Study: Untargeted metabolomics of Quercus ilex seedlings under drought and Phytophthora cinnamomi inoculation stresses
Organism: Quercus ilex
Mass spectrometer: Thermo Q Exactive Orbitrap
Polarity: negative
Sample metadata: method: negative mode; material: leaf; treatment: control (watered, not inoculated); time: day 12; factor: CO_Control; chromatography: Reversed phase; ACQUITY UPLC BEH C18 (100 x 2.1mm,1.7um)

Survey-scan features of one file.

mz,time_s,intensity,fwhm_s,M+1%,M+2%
325.0481,277,1.0e6,3,20,34
501.1768,277,8.1e5,5,31,-
403.0644,277,3.5e6,2,16,-
508.1007,278,1.5e6,3,72,-
1017.2097,278,1.4e6,3,60,21
363.1659,278,1.2e6,2,17,-
239.0560,278,9.8e5,2,-,-
541.1923,278,8.5e6,3,28,26
447.1507,278,6.8e6,2,19,4
587.1979,278,2.5e6,3,32,-
467.0362,278,1.3e6,3,40,-
499.1610,278,1.1e6,4,25,-
639.1693,278,1.1e6,2,27,-
521.2025,278,8.3e5,2,26,-
113.9887,278,5.8e6,6,-,-
527.1169,278,1.2e6,3,23,-
475.1456,278,1.2e6,3,24,-
543.1331,278,8.9e5,2,22,-
491.1228,278,8.0e5,2,24,-
431.1193,279,6.0e6,3,24,4
78.9590,279,2.5e6,16,-,-
303.0871,279,1.2e6,2,16,-
112.9817,279,1.8e6,7,-,-
449.2027,279,1.5e6,3,26,-
451.2185,280,2.3e6,3,-,-
323.0325,280,2.8e6,3,16,34
341.1238,280,1.5e6,3,21,-
369.0378,280,8.4e5,3,-,-
533.1872,281,4.6e6,3,27,4
411.1870,281,1.4e6,3,20,-
481.0986,281,1.4e6,2,22,-
363.1196,281,9.9e5,3,19,-
935.0795,281,9.5e5,3,83,-
555.1718,281,8.9e5,3,31,-
293.1242,281,9.7e6,3,12,2
547.0858,281,1.8e6,3,25,-
517.0959,281,1.5e6,3,26,-
325.0927,281,6.4e6,3,17,2
861.0895,281,4.9e6,5,79,-
397.1349,282,5.5e6,3,18,4
865.1983,282,4.9e6,4,48,15
471.1718,282,1.6e6,3,20,63
361.0928,282,1.2e6,3,24,-
351.1294,282,9.2e5,3,19,-
189.0767,282,8.9e5,3,-,-
553.1921,282,8.2e5,2,27,-
553.1537,282,1.1e6,3,19,-
569.1696,282,8.4e5,3,21,-
341.0874,282,8.0e5,3,18,-
382.1141,282,6.8e6,3,18,4
481.1350,282,4.1e6,2,23,4
533.1063,282,1.9e6,2,27,-
549.1222,282,1.1e6,2,27,-
503.1171,282,9.7e5,2,37,-
463.1821,283,8.8e6,3,24,4
441.0825,283,5.0e6,2,24,4
425.1664,283,4.7e6,3,19,4
323.0407,283,1.6e6,3,15,-
471.1507,283,1.5e6,4,23,-
206.0821,283,8.9e5,3,-,-
363.1659,283,8.9e5,3,-,-
371.0980,283,3.5e6,3,19,-
451.2184,283,5.4e6,3,20,3
796.0751,283,2.2e6,3,73,-
834.0726,283,2.0e6,3,83,-
107.0501,283,1.4e6,3,-,-
784.0763,283,9.3e5,3,102,-
373.1501,284,2.9e6,3,18,-
591.1870,284,2.9e6,3,38,8
527.0646,284,2.1e6,3,52,-
449.2027,284,1.3e6,3,24,-
431.1192,284,4.4e6,3,20,-
584.1055,284,1.1e6,2,62,-
239.1288,284,1.7e6,2,12,-
421.1116,284,1.4e6,3,15,-
543.1927,285,2.4e6,2,24,-
393.1765,285,2.0e6,3,16,-
391.1221,285,1.3e6,2,20,-
387.1294,285,1.2e6,3,20,-
199.0975,285,2.2e6,3,12,-
225.0767,285,1.2e6,2,9,-
555.1715,285,1.1e6,3,33,-
515.1921,285,8.9e5,2,31,-
453.1764,286,9.7e5,3,26,-
305.1239,286,1.0e6,3,14,-
219.1236,286,9.8e5,3,13,-
936.0872,286,6.7e6,3,97,-
523.1451,286,2.5e6,3,26,-
533.1872,286,1.3e6,4,27,-
545.1663,286,9.0e5,3,-,-
395.1920,286,8.3e5,3,17,-
947.0780,286,8.2e5,3,87,-
409.0596,287,2.8e6,3,21,5
157.0504,287,1.8e6,3,-,-
329.0875,287,2.0e6,3,16,-
461.1301,287,1.2e6,3,30,-
513.1721,287,8.2e6,3,23,4
397.1349,287,1.3e6,3,-,-
497.0936,287,8.1e5,3,19,-
517.1921,288,2.4e6,2,29,6
609.1462,288,1.1e6,2,30,14
443.1557,288,7.4e6,3,22,4
209.0818,288,4.0e6,3,12,-
407.0981,288,2.9e6,2,24,-
221.0817,288,1.5e6,3,14,-
239.0923,288,1.1e6,3,11,-
621.1974,288,1.0e6,2,40,-
541.1922,289,5.3e6,3,25,-
447.1506,289,3.0e6,3,21,-
587.1978,289,2.7e6,3,27,7
627.2291,289,2.4e6,2,34,8
248.9602,289,1.3e6,5,-,-
475.1824,289,1.0e6,3,23,-
78.9590,289,2.5e6,3,-,-
473.1662,289,2.0e6,3,23,-
307.0855,289,1.5e6,3,15,-
521.1868,289,9.2e5,3,23,-
333.0613,289,1.5e6,3,17,-
407.1345,289,1.2e6,5,26,-
471.1506,289,1.1e6,3,23,-
433.1351,290,1.1e6,3,21,-
561.1398,290,4.5e6,4,34,7
948.0860,290,2.3e6,3,93,-
465.1036,290,2.2e6,3,25,-
986.0836,290,1.6e6,3,77,-
299.0769,290,1.2e6,3,14,-
525.1976,291,1.7e6,4,28,-
431.1192,291,1.3e6,3,20,-
597.1610,291,8.3e5,3,33,-
135.0450,291,1.2e6,3,10,-
729.1456,291,4.5e6,3,43,12
385.1138,291,1.0e6,3,20,-
403.1608,292,2.0e6,3,21,-
593.1299,292,1.7e6,3,33,10
395.0956,292,8.5e5,3,19,-
215.0924,292,7.9e5,3,-,-
515.1977,292,4.7e6,4,22,6
431.1920,292,2.7e6,3,22,-
407.1094,292,2.6e6,3,20,-
395.1921,292,8.4e5,3,22,-
567.2086,292,3.9e6,3,31,7
351.1294,292,1.2e6,3,16,-
589.1904,292,9.4e5,3,28,-
588.0992,292,8.7e5,3,30,-
397.1349,293,4.7e6,3,16,5
583.2037,293,1.6e6,3,31,7
619.1800,293,1.2e6,3,32,-
189.0768,293,1.1e6,3,-,-
543.1927,293,1.1e6,3,26,-
465.1225,293,9.3e5,3,19,-
509.1505,293,8.8e5,3,22,-
491.1771,293,2.1e6,3,22,-
569.1876,293,9.0e5,4,29,-
571.2030,293,3.0e6,5,29,7
113.9887,294,6.0e6,1,-,-
409.1502,294,1.7e6,4,23,-
343.1395,294,1.3e6,3,20,-
447.1508,294,1.2e6,4,-,-
487.1456,294,9.7e5,6,-,-
287.0560,294,2.6e6,3,19,-
201.1132,294,1.8e6,3,11,-
677.0597,294,1.6e6,3,63,-
194.9464,294,1.1e6,96,-,-
473.1663,294,1.0e6,3,31,-
373.1501,294,1.6e6,4,18,-
373.0926,294,9.0e5,3,21,-
78.9590,295,2.8e6,11,-,-
675.2080,295,1.2e6,3,42,-
545.2085,295,9.4e5,3,-,-
495.1147,295,9.3e5,3,31,-
393.1765,295,2.3e6,9,21,-
391.1608,296,1.9e6,4,21,-
198.9362,296,1.3e6,31,-,-
583.1822,296,1.2e6,3,40,-
427.1819,296,2.5e6,3,17,-
305.0301,296,8.4e5,4,17,-
595.0937,296,8.2e5,3,30,-
113.9887,296,6.5e6,3,-,-
587.1979,297,6.1e6,3,29,7
609.1803,297,1.5e6,3,33,-
655.1856,297,9.0e5,3,36,-
573.0671,297,2.5e6,3,32,8
639.1692,297,2.1e6,3,27,7
172.0978,297,1.6e6,3,-,-
405.1300,297,1.1e6,2,26,10
627.1716,297,9.7e5,3,43,-
199.0587,297,1.6e6,3,-,-
557.1483,297,1.4e6,3,26,-
637.1539,297,1.3e6,3,28,-
443.1557,298,9.0e6,3,22,4
409.1503,298,1.4e6,2,19,-
363.1659,298,1.2e6,3,20,-
489.1616,298,9.2e5,3,25,-
607.1644,298,8.3e5,3,30,-
433.2083,298,1.6e6,2,30,-
377.1815,298,4.9e6,3,18,-
571.2029,299,4.3e6,4,29,-
375.1658,299,3.5e6,3,18,-
563.2341,299,2.1e6,3,30,-
444.1301,299,9.5e5,3,-,-
